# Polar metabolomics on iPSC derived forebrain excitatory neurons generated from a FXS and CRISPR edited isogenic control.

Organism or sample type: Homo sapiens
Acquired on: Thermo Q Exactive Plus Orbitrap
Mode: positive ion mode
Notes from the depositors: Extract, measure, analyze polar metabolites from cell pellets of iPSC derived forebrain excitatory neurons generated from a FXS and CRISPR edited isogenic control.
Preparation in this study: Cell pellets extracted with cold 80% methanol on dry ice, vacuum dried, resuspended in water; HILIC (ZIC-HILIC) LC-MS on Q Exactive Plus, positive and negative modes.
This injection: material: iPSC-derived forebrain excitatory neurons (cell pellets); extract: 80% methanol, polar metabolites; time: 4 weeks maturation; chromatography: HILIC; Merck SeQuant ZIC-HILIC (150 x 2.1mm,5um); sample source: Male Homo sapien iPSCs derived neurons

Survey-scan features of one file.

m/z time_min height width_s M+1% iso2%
444.031 10.96 6.0e4 39 - -
212.087 10.96 6.0e4 23 - -
484.116 10.96 5.1e4 10 - -
173.128 10.96 3.9e4 28 - -
186.078 10.96 3.6e4 20 - -
749.081 10.96 3.4e4 12 - -
691.060 10.96 3.2e4 9 - -
323.108 10.96 2.6e4 13 - -
199.108 10.96 2.4e4 13 - -
107.071 10.96 2.3e4 18 - -
307.083 10.98 3.6e5 12 26 -
212.085 10.98 9.0e4 45 - -
262.050 10.98 5.1e4 26 - -
277.103 10.98 3.9e4 9 - -
152.057 10.98 2.4e4 12 - -
223.119 10.98 2.2e4 12 - -
132.102 11.01 5.0e5 9 - -
96.081 11.01 2.2e5 96 - -
187.108 11.01 3.3e4 48 - -
267.173 11.01 2.8e4 16 - -
164.093 11.01 2.6e4 13 - -
711.126 11.03 5.2e4 9 - -
733.106 11.03 3.7e4 10 - -
221.074 11.03 3.1e4 60 - -
164.107 11.03 2.3e4 20 - -
263.087 11.06 6.5e4 15 - -
239.106 11.06 4.3e4 130 - -
271.053 11.06 3.6e4 13 - -
115.050 11.06 3.5e4 114 - -
70.066 11.08 2.5e5 98 - -
249.072 11.08 1.5e5 15 - -
182.085 11.08 4.8e4 77 - -
245.077 11.08 4.8e4 15 - -
104.111 11.08 3.5e4 34 - -
173.165 11.08 2.8e4 102 - -
124.041 11.11 6.8e4 55 - -
140.070 11.11 6.6e4 6 - -
357.924 11.11 6.2e4 13 - -
373.901 11.11 5.6e4 15 - -
316.951 11.11 4.5e4 15 - -
256.928 11.11 3.1e4 12 - -
275.925 11.11 2.5e4 10 - -
100.112 11.13 4.2e5 37 - -
142.939 11.13 2.3e5 15 - -
262.888 11.13 1.4e5 12 - -
484.975 11.13 1.1e5 23 - -
278.910 11.13 6.6e4 22 - -
502.002 11.13 4.5e4 25 - -
162.076 11.13 2.9e4 29 - -
202.997 11.13 2.9e4 9 - -
188.107 11.13 2.6e4 12 - -
167.093 11.13 2.3e4 15 - -
164.920 11.16 1.1e5 18 - -
379.906 11.16 3.3e4 9 - -
159.100 11.16 3.2e4 19 - -
218.975 11.16 2.7e4 10 - -
354.026 11.16 2.5e4 12 - -
81.070 11.16 2.3e4 23 - -
238.144 11.16 2.2e4 12 - -
198.943 11.16 2.0e4 9 - -
114.092 11.18 4.4e5 20 - -
162.112 11.18 8.5e4 47 - -
183.965 11.18 5.0e4 15 - -
300.974 11.18 2.9e4 9 - -
83.050 11.18 2.6e4 10 - -
354.857 11.18 2.5e4 9 - -
252.159 11.18 2.4e4 10 - -
150.103 11.18 2.3e4 19 - -
436.856 11.18 2.2e4 13 - -
164.128 11.20 4.1e5 23 10 -
118.090 11.20 7.4e4 79 - -
262.897 11.20 5.6e4 20 - -
172.146 11.20 2.0e4 13 - -
222.112 11.23 4.4e4 18 - -
200.201 11.23 1.9e4 13 - -
140.071 11.25 7.4e4 23 - -
74.095 11.25 6.9e4 28 - -
238.180 11.25 2.8e4 47 - -
197.129 11.25 2.6e4 31 - -
336.894 11.25 2.5e4 13 - -
179.093 11.25 2.5e4 16 - -
199.108 11.25 2.2e4 9 - -
100.112 11.28 3.9e5 7 - -
83.061 11.28 2.9e5 80 - -
111.056 11.28 2.6e5 18 - -
506.958 11.28 4.1e4 25 - -
149.071 11.28 3.2e4 80 - -
118.075 11.28 2.5e4 15 - -
118.099 11.28 2.3e4 28 - -
183.169 11.28 2.2e4 45 - -
278.202 11.28 2.1e4 15 - -
171.157 11.28 2.0e4 18 - -
139.018 11.30 3.9e5 64 - -
430.862 11.30 4.0e4 28 - -
103.087 11.30 3.2e4 58 - -
136.112 11.30 2.0e4 26 - -
71.069 11.33 2.5e4 19 - -
181.097 11.33 2.5e4 22 - -
362.985 11.33 2.1e4 13 - -
373.911 11.35 7.8e4 63 - -
124.041 11.35 7.4e4 28 - -
436.866 11.35 5.7e4 54 - -
149.082 11.35 4.0e4 199 - -
111.044 11.35 2.8e4 99 - -
147.065 11.35 2.5e4 28 - -
143.048 11.35 2.4e4 74 - -
159.076 11.35 2.1e4 22 - -
187.108 11.37 2.4e4 26 - -
170.129 11.37 2.3e4 12 - -
153.077 11.37 2.0e4 13 - -
137.082 11.40 3.8e4 162 - -
402.840 11.40 3.4e4 67 - -
154.097 11.40 3.2e4 246 - -
227.102 11.40 2.6e4 38 - -
152.057 11.40 2.3e4 22 - -
107.049 11.40 2.2e4 23 - -
73.077 11.42 1.3e5 106 - -
452.843 11.42 5.2e4 54 - -
606.084 11.42 3.0e4 7 - -
373.322 11.42 2.6e4 22 - -
96.081 11.45 2.2e5 25 - -
356.076 11.45 4.2e4 9 - -
153.066 11.45 3.9e4 143 - -
483.992 11.45 3.8e4 26 - -
126.103 11.45 2.3e4 68 - -
170.092 11.45 2.2e4 26 - -
114.092 11.47 3.9e5 6 - -
118.091 11.47 7.1e4 68 - -
113.060 11.47 2.1e4 12 - -
379.915 11.50 8.5e4 81 - -
204.007 11.50 3.0e4 39 - -
332.884 11.50 2.9e4 41 - -
324.217 11.50 2.7e4 31 - -
75.100 11.52 4.4e5 12 - -
189.160 11.52 2.6e5 19 9 -
380.858 11.52 9.1e4 63 - -
300.983 11.52 7.9e4 84 - -
104.037 11.52 3.0e4 117 - -
340.267 11.52 2.7e4 36 - -
135.076 11.52 2.4e4 26 - -
179.093 11.52 2.4e4 22 - -
185.990 11.52 2.3e4 35 - -
97.085 11.52 2.2e4 19 - -
121.084 11.52 2.0e4 12 - -
376.848 11.54 4.1e4 80 - -
618.073 11.54 3.8e4 13 - -
118.075 11.54 3.0e4 20 - -
440.825 11.54 2.8e4 15 - -
236.995 11.54 2.8e4 75 - -
278.880 11.54 2.4e4 33 - -
311.269 11.54 2.0e4 10 - -
244.896 11.57 3.1e4 65 - -
200.201 11.57 2.6e4 23 - -
98.985 11.57 2.3e4 16 - -
146.118 11.57 2.2e4 9 - -
167.090 11.57 2.1e4 44 - -
132.102 11.59 4.8e5 13 - -
262.907 11.59 2.4e5 83 - -
96.081 11.59 2.3e5 10 - -
250.093 11.59 3.9e4 63 - -
326.280 11.59 2.3e4 77 - -
382.865 11.62 7.8e4 80 - -
124.041 11.62 7.5e4 16 - -
242.175 11.62 2.9e4 33 - -
354.866 11.64 5.7e4 78 - -
147.065 11.64 2.5e4 9 - -
278.202 11.64 2.4e4 17 - -
322.965 11.64 2.3e4 15 - -
153.091 11.64 2.3e4 32 - -
114.092 11.67 4.3e5 12 - -
133.097 11.67 2.2e5 19 - -
275.934 11.67 9.0e4 87 - -
395.893 11.67 4.4e4 57 - -
182.085 11.67 3.0e4 35 - -
238.180 11.67 2.8e4 13 - -
107.049 11.67 2.7e4 44 - -
439.882 11.67 2.2e4 23 - -
474.825 11.69 4.5e4 78 - -
190.134 11.69 2.7e4 17 - -
458.848 11.71 5.7e4 73 - -
183.975 11.71 5.5e4 84 - -
281.939 11.74 5.4e4 83 - -
124.938 11.74 4.0e4 78 - -
118.092 11.74 3.4e4 36 - -
75.100 11.76 4.9e5 9 - -
132.102 11.76 4.7e5 7 - -
100.112 11.76 4.4e5 38 - -
180.044 11.76 3.3e4 167 - -
167.013 11.76 2.1e4 29 - -
188.107 11.76 2.1e4 13 - -
70.066 11.79 3.0e5 22 8 -
316.961 11.79 5.4e4 84 - -
167.081 11.79 2.3e4 33 - -
223.119 11.79 2.1e4 15 - -
424.101 11.79 2.0e4 6 - -
185.128 11.81 4.5e4 23 - -
222.112 11.81 4.3e4 19 - -
156.150 11.81 2.9e4 98 - -
181.097 11.81 2.5e4 16 - -
104.111 11.81 2.4e4 10 - -
